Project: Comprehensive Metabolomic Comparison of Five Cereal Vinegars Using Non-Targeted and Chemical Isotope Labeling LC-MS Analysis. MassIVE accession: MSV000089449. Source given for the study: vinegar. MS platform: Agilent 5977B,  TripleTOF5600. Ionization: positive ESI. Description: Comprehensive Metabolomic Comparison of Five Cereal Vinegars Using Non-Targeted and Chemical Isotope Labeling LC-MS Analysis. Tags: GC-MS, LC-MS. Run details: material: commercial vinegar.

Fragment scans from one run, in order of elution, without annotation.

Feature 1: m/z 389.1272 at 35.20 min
ProductMz	73.0485	74.0523	133.0121	134.0084	148.0760	149.0462	208.0331	250.9705	251.9669	266.0174	266.9909	267.0005	268.0026	282.0465	356.0717
Abundance	29	12	4	4	8	4	5	10	26	16	18	13	89	9	100

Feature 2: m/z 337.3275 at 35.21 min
ProductMz	55.0562	57.0714	58.0780	69.0746	70.0770	79.0605	80.9514	81.0734	82.0733	84.0922	93.0681	95.0831	96.0875	97.0975	105.0742	109.1054	111.0845	114.0952	133.1091	134.0993	134.1066	135.1185	149.1359	150.1346	211.0261	236.2391	279.1049	307.0972	320.2990	320.3149	337.3303
Abundance	22	10	3	33	22	4	12	51	8	12	13	22	4	7	9	37	28	19	41	16	10	10	22	5	26	7	15	31	100	66	82

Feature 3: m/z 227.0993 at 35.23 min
ProductMz	55.0568	67.0578	98.9576	127.0510	154.0565	184.0894
Abundance	36	80	49	83	61	100

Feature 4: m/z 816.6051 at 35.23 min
ProductMz	283.2617	371.3190
Abundance	100	10

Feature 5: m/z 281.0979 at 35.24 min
ProductMz	57.0713	65.0433	69.0357	82.9449	149.0258	150.0273	151.0326	201.0520	202.0458	203.0460	203.0581	248.9886	265.0275	281.0951
Abundance	7	7	5	6	19	62	87	9	31	9	9	10	20	100

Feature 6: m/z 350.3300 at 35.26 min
ProductMz	87.0624	115.0900	115.0964	171.1190	201.0510
Abundance	22	17	6	100	7

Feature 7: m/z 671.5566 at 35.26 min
ProductMz	119.0886	284.2659	397.2823	524.4360	524.4634	671.5501
Abundance	6	17	25	17	41	100

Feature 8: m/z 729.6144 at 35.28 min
ProductMz	256.8314	283.2522	342.7768
Abundance	87	30	100

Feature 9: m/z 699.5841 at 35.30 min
ProductMz	119.0824	425.3129	426.3234	426.3467	465.7827	552.4844	552.5010	552.5342	654.4431	682.4918
Abundance	57	25	25	25	27	15	29	58	32	100

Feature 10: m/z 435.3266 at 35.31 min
ProductMz	98.9920	389.3143	389.3326	399.3218
Abundance	8	100	17	68

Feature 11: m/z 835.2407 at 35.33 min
ProductMz	148.0633	355.0707
Abundance	43	100

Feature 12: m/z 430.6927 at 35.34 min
ProductMz	80.9438	80.9522	196.8588	338.3451	339.3432
Abundance	3	14	29	56	100

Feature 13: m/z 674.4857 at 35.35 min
ProductMz	125.0933	171.0969	213.1037	227.1240	227.1356	231.1230	383.1999	401.2066	469.3619	483.3532	483.3803	639.4400
Abundance	5	6	22	13	10	7	43	35	48	14	51	100

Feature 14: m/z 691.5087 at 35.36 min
ProductMz	435.2748	523.4528	691.5142
Abundance	2	16	100

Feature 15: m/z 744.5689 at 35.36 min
ProductMz	185.0827	255.1638	342.2895	381.3018	441.3273	442.3361	442.3564	443.3193	443.3415	443.3578	609.5712	709.5589	709.5906	709.6094	709.6249
Abundance	5	23	26	7	7	100	15	33	41	15	52	66	70	66	56

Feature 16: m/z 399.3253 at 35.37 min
ProductMz	55.0555	67.0562	93.0688	95.0837	123.1209	133.1058	145.1039	147.1154	159.1279	175.0103	175.0193	185.1316	353.3189
Abundance	26	7	17	35	10	10	11	59	45	23	94	48	100

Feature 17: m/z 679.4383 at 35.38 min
ProductMz	249.1088	423.2064	505.3581	511.2579	661.4762	677.2712	679.4371
Abundance	2	17	7	5	5	3	100

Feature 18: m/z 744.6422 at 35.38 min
ProductMz	157.0653	159.0732	297.1322	342.2953	441.3534	442.3199	442.3429	443.3275	443.3510	609.5533	609.5847	709.5671	709.6081
Abundance	15	13	7	4	24	17	42	20	20	3	10	18	100

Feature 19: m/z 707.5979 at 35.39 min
ProductMz	81.0696	661.4742	707.6049
Abundance	4	4	100

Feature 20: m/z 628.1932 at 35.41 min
ProductMz	73.0484	147.0677	207.0337	223.0626	265.0027	265.0242	266.9964	281.0498	297.0871	321.3277	325.0013	341.0218	355.0685	371.0983	404.1101	429.1014	445.1275
Abundance	7	5	27	37	3	7	55	38	9	4	4	22	100	92	12	22	25

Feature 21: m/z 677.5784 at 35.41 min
ProductMz	70.0670	115.0858	115.0926	377.3109	378.2981	395.3114	395.3335	413.3198	534.6511	659.5781	677.5809
Abundance	4	7	1	8	6	2	9	3	4	7	100

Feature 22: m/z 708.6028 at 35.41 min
ProductMz	256.8175	265.2606	383.1307	495.2705	551.3069	551.3483	607.3889	663.4308	663.4732	690.6928
Abundance	13	8	9	100	8	26	12	75	41	13

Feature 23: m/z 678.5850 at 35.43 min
ProductMz	115.0832	115.0925	133.0863	177.1105	377.3250	378.3228	396.3271	413.3516	660.5697	678.5807
Abundance	5	3	2	1	17	9	15	5	18	100

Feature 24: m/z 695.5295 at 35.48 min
ProductMz	413.2669	695.5368
Abundance	39	100

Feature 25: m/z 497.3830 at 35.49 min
ProductMz	57.0734	99.1219	497.3884
Abundance	22	6	100

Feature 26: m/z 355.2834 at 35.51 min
ProductMz	91.0487	95.0824	152.0591	166.0818	250.9644
Abundance	100	16	83	54	40

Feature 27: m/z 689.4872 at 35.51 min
ProductMz	82.9443
Abundance	100

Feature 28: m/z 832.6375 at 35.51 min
ProductMz	281.0475	815.6345	832.6299
Abundance	4	21	100

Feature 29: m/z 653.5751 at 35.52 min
ProductMz	70.0656	115.0885	116.0861	117.0903	171.0969	335.2973	351.3063	352.3003	352.3114	378.3244	397.3471	635.5477
Abundance	22	100	37	19	22	47	32	48	16	67	34	43

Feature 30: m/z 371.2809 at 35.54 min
ProductMz	73.0488	83.0505	101.0574	111.0448	129.0568	147.0642	222.9306	250.9683	265.0214	266.9962	268.9866	281.0550	285.0060	355.0723
Abundance	25	9	6	7	15	10	10	44	8	100	5	12	11	30

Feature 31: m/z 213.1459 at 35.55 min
ProductMz	169.0766	170.0720	172.0886	179.0608	194.0639	195.0737	196.0872	197.0960	210.0860	211.0970
Abundance	27	11	8	33	6	32	98	36	27	100

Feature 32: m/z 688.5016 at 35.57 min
ProductMz	227.1316	345.0153	357.0562	397.2152	397.2322	415.2293	415.2581	483.3361	483.3663	483.3981	653.4684
Abundance	56	18	15	23	12	42	12	9	56	9	100

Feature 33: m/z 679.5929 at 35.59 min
ProductMz	70.0614	115.0877	379.3116	679.5856
Abundance	4	6	3	100

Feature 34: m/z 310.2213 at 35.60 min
ProductMz	55.0553	69.0691	80.9456	86.0582	101.0592	149.0237
Abundance	33	37	27	28	100	73

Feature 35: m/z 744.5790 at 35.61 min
ProductMz	133.0898	327.1787	369.7754	397.2847	425.3208	603.5197	663.4769	699.6130	727.5219	727.5526	744.5781
Abundance	3	1	3	5	7	7	7	4	6	11	100

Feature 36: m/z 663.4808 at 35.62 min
ProductMz	327.0665	327.0806	383.1389	495.2537	495.2846	551.3240	607.3906
Abundance	13	7	38	54	54	100	84

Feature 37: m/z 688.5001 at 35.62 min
ProductMz	89.0619	125.0958	135.0766	171.0962	171.1107	227.1203	227.1375	245.1386	342.9970	395.9568	397.2242	397.2447	402.9731	415.2162	415.2384	415.2686	483.3469	483.3706	483.4063	653.4601	671.4767	688.5067
Abundance	4	6	4	9	5	14	22	16	5	7	62	5	10	10	40	8	5	51	11	100	23	41

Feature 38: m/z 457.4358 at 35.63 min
ProductMz	128.1062	254.8167	256.2707	331.3482	349.3372	349.3649	366.3604	366.3790	457.4398
Abundance	4	12	6	54	21	14	86	100	8

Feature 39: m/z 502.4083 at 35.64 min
ProductMz	119.0847	247.2103	359.2038
Abundance	14	41	100

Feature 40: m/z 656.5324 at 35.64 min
ProductMz	313.3049	400.3616	509.4410	509.4713	639.5121	656.5375
Abundance	6	50	14	46	24	100
